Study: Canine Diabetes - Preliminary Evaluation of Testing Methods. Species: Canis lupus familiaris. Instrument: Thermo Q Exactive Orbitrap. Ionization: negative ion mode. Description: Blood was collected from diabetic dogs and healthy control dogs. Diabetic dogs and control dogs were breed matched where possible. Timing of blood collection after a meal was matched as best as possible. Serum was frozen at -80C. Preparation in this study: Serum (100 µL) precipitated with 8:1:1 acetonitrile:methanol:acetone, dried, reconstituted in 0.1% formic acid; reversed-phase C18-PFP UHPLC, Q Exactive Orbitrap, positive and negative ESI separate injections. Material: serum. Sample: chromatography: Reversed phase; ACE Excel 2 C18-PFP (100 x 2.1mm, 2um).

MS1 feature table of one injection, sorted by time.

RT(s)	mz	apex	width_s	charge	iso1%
39	808.834	2.5e5	2	1	21
39	863.826	2.4e5	1	-	-
39	795.837	2.2e5	1	-	-
39	829.832	2.1e5	1	-	-
39	931.812	1.8e5	1	-	-
39	659.860	1.6e5	1	-	-
39	657.387	1.5e5	2	-	-
39	98.956	1.3e5	1	-	-
39	897.818	1.3e5	1	-	-
39	762.345	1.0e5	1	-	-
39	538.885	9.9e4	1	-	-
39	208.937	9.1e4	1	-	-
39	388.875	9.0e4	1	-	-
39	625.868	8.6e4	1	-	-
39	524.850	8.0e4	1	-	-
39	196.947	7.9e4	1	-	-
39	787.846	3.2e5	1	-	-
39	128.960	3.0e5	2	-	-
39	855.833	2.3e5	1	-	-
39	923.821	2.1e5	1	-	-
39	889.828	1.7e5	1	-	-
39	686.863	1.3e5	1	-	-
39	822.839	1.3e5	1	-	-
39	957.814	1.2e5	1	-	-
40	850.819	4.2e5	1	-	-
40	304.904	4.0e5	1	-	-
40	584.821	1.7e5	1	-	-
40	113.981	1.5e5	3	-	-
40	146.947	4.9e5	1	-	-
40	244.888	3.3e5	1	-	-
40	236.916	2.9e5	1	-	-
40	148.944	1.8e5	1	-	-
40	154.919	1.7e5	1	-	-
40	176.901	1.7e5	1	-	-
40	618.767	6.1e5	1	-	-
40	610.736	4.5e5	1	-	-
40	426.830	4.3e5	1	-	-
40	606.742	4.3e5	1	-	-
40	552.777	4.0e5	1	-	-
40	676.727	3.7e5	1	-	-
40	668.695	3.4e5	1	-	-
40	368.871	2.6e5	1	-	-
40	234.859	1.7e5	1	-	-
40	226.887	1.4e5	1	-	-
40	314.860	1.4e5	1	-	-
40	538.754	5.8e5	1	-	-
40	484.789	5.8e5	1	-	-
40	542.748	5.6e5	1	-	-
40	658.665	4.4e5	1	-	-
40	656.669	4.3e5	1	-	-
40	666.698	4.0e5	1	-	-
40	586.685	3.7e5	2	-	-
40	596.714	3.4e5	1	-	-
40	602.704	2.8e5	1	-	-
40	476.758	2.8e5	3	-	-
40	716.625	2.4e5	1	-	-
40	312.863	2.0e5	1	-	-
40	418.799	1.8e5	1	-	-
40	660.665	1.8e5	1	-	-
40	372.820	1.8e5	2	-	-
40	544.745	1.7e5	1	-	-
40	370.823	1.6e5	2	-	-
40	832.543	1.6e5	1	-	-
40	618.661	1.3e5	2	-	-
40	718.624	1.2e5	1	-	-
40	614.685	1.1e5	1	-	-
40	556.726	1.0e5	3	-	-
40	616.682	1.0e5	1	-	-
40	648.637	4.8e5	2	-	-
40	206.973	4.6e5	1	-	-
40	528.725	4.6e5	3	-	-
40	592.675	4.4e5	2	-	-
40	350.811	3.7e5	3	-	-
40	646.641	3.5e5	2	1	37
40	150.983	2.8e5	8	-	-
40	534.716	2.6e5	3	-	-
40	714.629	1.9e5	1	-	-
40	430.778	1.9e5	3	-	-
40	585.663	1.8e5	1	-	-
40	822.512	1.8e5	2	-	-
40	766.550	1.5e5	2	-	-
40	594.674	1.3e5	2	-	-
40	428.781	1.3e5	2	-	-
40	612.645	1.1e5	1	-	-
40	672.601	1.0e5	1	-	-
40	556.683	8.9e4	2	-	-
41	224.865	3.0e5	3	-	-
41	650.635	3.0e5	2	-	-
41	706.597	2.3e5	2	-	-
41	158.979	2.0e5	1	-	-
41	824.509	2.0e5	3	-	-
41	546.696	1.8e5	2	-	-
41	468.726	1.7e5	2	-	-
41	625.562	1.7e5	2	-	-
41	694.568	1.6e5	2	-	-
41	643.621	1.2e5	3	-	-
41	176.962	1.2e5	2	-	-
41	644.638	1.2e5	1	-	-
41	671.603	1.1e5	2	-	-
41	547.653	1.0e5	1	-	-
41	673.600	9.3e4	2	-	-
41	213.086	9.2e4	1	-	-
41	628.579	5.7e5	2	1	35
41	518.698	4.1e5	3	-	-
41	576.658	3.9e5	2	-	-
41	408.770	3.6e5	3	-	-
41	686.539	3.4e5	2	1	53
41	696.569	3.1e5	2	1	34
41	816.481	2.7e5	2	-	-
41	599.600	2.4e5	2	1	63
41	575.635	2.3e5	2	-	-
41	609.628	2.3e5	2	1	47
41	516.655	2.2e5	2	-	-
41	808.458	2.1e5	1	-	-
41	663.572	1.9e5	2	-	-
41	832.450	1.9e5	2	-	-
41	622.548	1.8e5	1	-	-
41	565.606	1.7e5	1	-	-
41	613.644	1.7e5	1	-	-
41	546.654	1.7e5	2	-	-
41	745.494	1.6e5	2	-	-
41	800.459	1.6e5	2	-	-
41	756.522	1.6e5	2	-	-
41	668.586	1.4e5	1	-	-
41	664.567	1.4e5	1	-	-
41	593.586	1.4e5	1	-	-
41	550.670	1.4e5	1	-	-
41	652.541	1.3e5	2	-	-
41	635.591	1.2e5	1	-	-
41	576.612	1.2e5	2	-	-
41	764.552	1.2e5	1	-	-
41	586.640	1.2e5	1	-	-
41	602.613	1.1e5	1	-	-
41	606.611	9.9e4	1	-	-
41	862.406	8.9e4	1	-	-
41	466.729	6.3e5	3	-	-
41	274.792	5.7e5	3	-	-
41	524.687	5.6e5	3	-	-
41	638.608	5.1e5	2	1	22
41	802.460	4.9e5	2	-	-
41	814.481	4.1e5	3	-	-
41	636.613	4.0e5	2	1	37
41	458.697	3.6e5	2	-	-
41	584.644	3.0e5	2	-	-
41	626.583	2.8e5	2	-	-
41	538.665	2.5e5	2	-	-
41	653.541	2.3e5	2	-	-
41	598.615	2.3e5	1	-	-
41	690.536	2.0e5	1	-	-
41	595.584	1.9e5	2	-	-
41	692.549	1.8e5	1	-	-
41	662.573	1.8e5	2	-	-
41	517.676	1.7e5	2	-	-
41	633.594	1.7e5	2	-	-
41	810.480	1.6e5	1	-	-
41	400.738	1.6e5	2	-	-
41	507.648	1.6e5	2	-	-
41	105.957	1.6e5	3	-	-
41	654.535	1.5e5	1	-	-
41	683.519	1.5e5	1	-	-
41	691.552	1.5e5	2	-	-
41	612.598	1.4e5	2	-	-
41	526.684	1.3e5	2	-	-
41	671.559	1.2e5	1	-	-
41	820.512	1.1e5	1	-	-
41	541.640	1.1e5	2	-	-
41	669.582	1.1e5	2	-	-
41	701.583	1.0e5	1	-	-
41	583.621	9.9e4	1	-	-
41	592.630	8.4e4	2	-	-
41	822.421	2.3e5	2	-	-
41	658.559	2.1e5	2	-	-
41	659.554	1.9e5	2	-	-
41	746.494	1.8e5	1	-	-
41	604.566	1.7e5	2	-	-
41	608.585	1.4e5	1	-	-
41	594.583	1.4e5	2	-	-
41	754.526	1.3e5	2	-	-
41	596.582	1.3e5	2	-	-
41	582.601	1.2e5	2	-	-
41	607.585	1.1e5	2	-	-
41	704.504	9.9e4	2	-	-
41	230.811	8.1e4	2	-	-
41	398.741	5.7e5	3	-	-
41	804.455	5.2e5	2	1	24
41	812.485	3.3e5	2	-	-
41	820.424	3.2e5	2	-	-
41	422.748	2.8e5	2	-	-
41	632.577	1.9e5	2	-	-
41	830.454	1.7e5	2	-	-
41	641.581	1.6e5	2	-	-
41	644.552	1.6e5	2	-	-
41	670.560	1.5e5	1	-	-
41	666.543	1.4e5	1	-	-
41	602.570	1.3e5	2	-	-
41	637.563	1.3e5	2	-	-
41	672.554	1.1e5	1	-	-
41	534.670	1.1e5	2	-	-
41	615.640	1.0e5	2	-	-
41	872.438	9.8e4	1	-	-
41	573.636	9.1e4	1	-	-
41	838.393	8.5e4	1	-	-
42	470.677	5.2e5	2	-	-
42	586.594	5.2e5	2	-	-
42	234.848	5.0e5	2	-	-
42	410.721	4.4e5	2	-	-
42	566.626	4.0e5	2	-	-
42	508.670	3.8e5	3	-	-
42	588.593	3.7e5	2	-	-
42	350.765	3.6e5	2	-	-
42	528.636	3.3e5	2	-	-
42	688.535	3.3e5	2	-	-
42	526.638	3.1e5	2	-	-
42	472.675	2.7e5	2	-	-
42	818.421	2.3e5	2	-	-
42	244.877	2.2e5	3	-	-
42	238.842	2.1e5	2	-	-
42	408.725	2.1e5	2	-	-
42	530.634	2.1e5	2	-	-
42	604.614	2.0e5	2	-	-
42	603.615	2.0e5	2	-	-
42	298.798	1.8e5	2	-	-
42	606.653	1.8e5	2	-	-
42	623.562	1.7e5	2	-	-
42	657.560	1.6e5	2	-	-
42	521.693	1.6e5	2	-	-
42	545.656	1.6e5	2	-	-
42	828.458	1.6e5	1	-	-
42	515.678	1.6e5	1	-	-
42	661.528	1.6e5	1	-	-
42	342.779	1.5e5	2	-	-
42	704.597	1.4e5	2	-	-
42	524.643	1.3e5	1	-	-
42	617.615	1.2e5	1	-	-
42	744.494	1.2e5	2	-	-
42	667.538	8.2e4	1	-	-
42	172.023	6.0e5	2	-	-
42	236.845	5.3e5	2	-	-
42	164.909	5.1e5	3	-	-
42	468.680	5.0e5	2	-	-
42	574.615	5.0e5	2	-	-
42	354.760	4.8e5	2	-	-
42	630.577	4.2e5	2	-	-
42	596.623	3.8e5	2	-	-
42	360.794	3.8e5	2	-	-
42	412.718	3.6e5	2	-	-
42	478.709	3.5e5	2	-	-
42	594.626	3.4e5	2	-	-
42	536.667	2.9e5	2	-	-
42	199.033	2.1e5	1	-	-
42	306.830	2.0e5	2	-	-
42	590.587	1.7e5	1	-	-
42	605.613	1.7e5	2	-	-
42	414.715	1.6e5	2	-	-
42	654.583	1.5e5	1	-	-
42	646.549	1.5e5	1	-	-
42	624.562	1.4e5	2	-	-
42	486.741	1.2e5	2	-	-
42	163.991	1.1e5	1	-	-
42	592.585	1.1e5	2	-	-
42	482.704	1.1e5	2	-	-
42	614.597	1.1e5	1	-	-
42	191.995	5.1e5	2	-	-
42	302.835	5.0e5	3	-	-
42	362.791	4.6e5	2	-	-
42	420.750	4.0e5	2	-	-
42	480.706	3.8e5	2	-	-
42	584.598	3.6e5	2	-	-
42	598.623	2.7e5	1	-	-
42	418.753	2.4e5	2	-	-
42	604.655	2.4e5	2	-	-
42	364.788	2.3e5	2	-	-
42	488.738	2.3e5	2	-	-
42	476.712	2.0e5	2	-	-
42	466.683	1.7e5	2	-	-
42	622.629	1.3e5	1	-	-
42	487.699	1.2e5	2	-	-
42	676.570	9.1e4	1	-	-
42	304.832	4.9e5	3	-	-
42	146.906	2.3e5	1	-	-
42	148.904	2.1e5	1	-	-
42	128.960	1.9e5	1	-	-
42	490.735	1.6e5	2	-	-
42	120.928	1.4e5	1	-	-
42	548.693	1.2e5	2	-	-
42	176.890	9.1e4	1	-	-
42	207.051	5.0e5	1	-	-
42	161.994	3.3e5	2	-	-
42	85.029	3.3e5	1	-	-
42	125.024	2.8e5	1	-	-
43	798.415	4.8e5	3	-	-
43	284.099	4.8e5	1	-	-
43	574.568	4.1e5	2	-	-
43	812.392	4.0e5	2	-	-
43	556.597	3.5e5	3	-	-
43	334.126	3.3e5	1	-	-
43	566.582	3.3e5	1	-	-
43	580.560	3.2e5	2	-	-
43	790.427	3.0e5	2	-	-
43	74.024	2.8e5	1	-	-
43	649.630	9.8e4	2	-	-
43	448.668	5.8e5	1	-	-
43	578.563	5.4e5	3	-	-
43	390.709	5.4e5	1	-	-
43	498.638	5.1e5	1	-	-
43	518.607	5.0e5	1	-	-
43	402.689	4.8e5	1	-	-
43	810.391	4.8e5	2	-	-
43	676.509	4.3e5	1	-	-
43	616.552	4.3e5	1	-	-
43	680.502	4.1e5	1	-	-
43	460.648	4.1e5	3	-	-
43	458.651	4.1e5	3	-	-
43	516.609	3.8e5	1	-	-
43	808.399	3.5e5	2	-	-
43	622.544	3.4e5	1	-	-
43	520.605	3.3e5	2	-	-
43	814.393	3.1e5	2	-	-
43	462.646	2.8e5	2	-	-
43	736.464	2.8e5	1	-	-
43	648.529	2.7e5	1	-	-
43	647.529	2.7e5	1	-	-
43	508.624	2.6e5	1	-	-
43	190.039	2.5e5	1	-	-
43	589.570	2.4e5	1	-	-
43	800.412	2.3e5	2	-	-
43	649.525	2.3e5	1	-	-
43	591.568	2.2e5	1	-	-
43	674.511	2.1e5	1	-	-
43	627.534	2.0e5	1	-	-
43	456.654	1.9e5	1	-	-
43	636.521	1.9e5	2	-	-
43	692.483	1.8e5	1	-	-
43	510.621	1.7e5	1	-	-
43	572.571	1.7e5	2	-	-
43	522.601	1.7e5	2	-	-
43	464.642	1.5e5	1	-	-
43	514.614	1.5e5	1	-	-
43	450.665	1.2e5	2	-	-
43	342.734	6.4e5	3	-	-
43	164.836	5.6e5	1	-	-
43	344.731	5.4e5	3	-	-
43	332.751	4.2e5	3	-	-
43	288.769	4.2e5	3	-	-
43	400.692	4.1e5	2	-	-
43	228.813	4.1e5	3	-	-
43	100.004	3.9e5	1	-	-
43	134.865	3.5e5	1	-	-
43	340.737	3.4e5	2	-	-
43	132.868	3.4e5	1	-	-
43	498.805	3.3e5	1	-	-
43	140.873	3.1e5	1	-	-
43	284.846	2.5e5	2	-	-
43	269.980	2.3e5	1	-	-
43	404.686	2.2e5	1	-	-
43	271.977	1.6e5	1	-	-
43	327.938	7.4e4	1	-	-
43	224.819	6.1e5	3	-	-
43	355.841	5.7e5	1	-	-
43	415.797	5.3e5	1	-	-
43	492.814	5.1e5	1	-	-
43	359.835	5.1e5	1	-	-
43	176.010	4.4e5	2	-	-
43	552.769	4.4e5	1	-	-
43	554.765	3.9e5	1	-	-
43	612.725	3.7e5	1	-	-
43	417.794	3.3e5	1	-	-
43	610.727	3.2e5	1	-	-
43	301.877	3.2e5	1	-	-
43	446.881	3.0e5	1	-	-
43	473.756	2.7e5	1	-	-
43	440.846	2.3e5	1	-	-
43	475.753	2.3e5	1	-	-
43	556.764	2.3e5	1	-	-
43	307.913	2.2e5	1	-	-
43	274.989	2.2e5	1	-	-
43	510.784	1.9e5	1	-	-
43	322.932	6.2e5	1	-	-
43	376.896	6.0e5	1	-	-
43	264.972	5.1e5	1	-	-
43	332.947	4.5e5	1	-	-
43	330.948	4.4e5	1	-	-
43	182.950	4.2e5	2	-	-
43	328.966	4.0e5	1	-	-
43	338.963	3.6e5	1	-	-
43	148.062	3.5e5	2	-	-
43	380.890	3.3e5	1	-	-
43	231.063	3.2e5	1	-	-
43	289.021	3.0e5	1	-	-
43	292.059	2.8e5	1	-	-
43	79.957	2.8e5	2	-	-
43	219.044	2.8e5	2	-	-
43	170.855	2.6e5	2	-	-
43	413.801	2.6e5	1	-	-
43	340.960	2.5e5	1	-	-
43	249.954	2.3e5	1	-	-
43	384.954	2.3e5	1	-	-
43	452.826	1.0e5	1	-	-
44	233.024	2.6e5	2	-	-
44	148.944	2.6e5	2	-	-
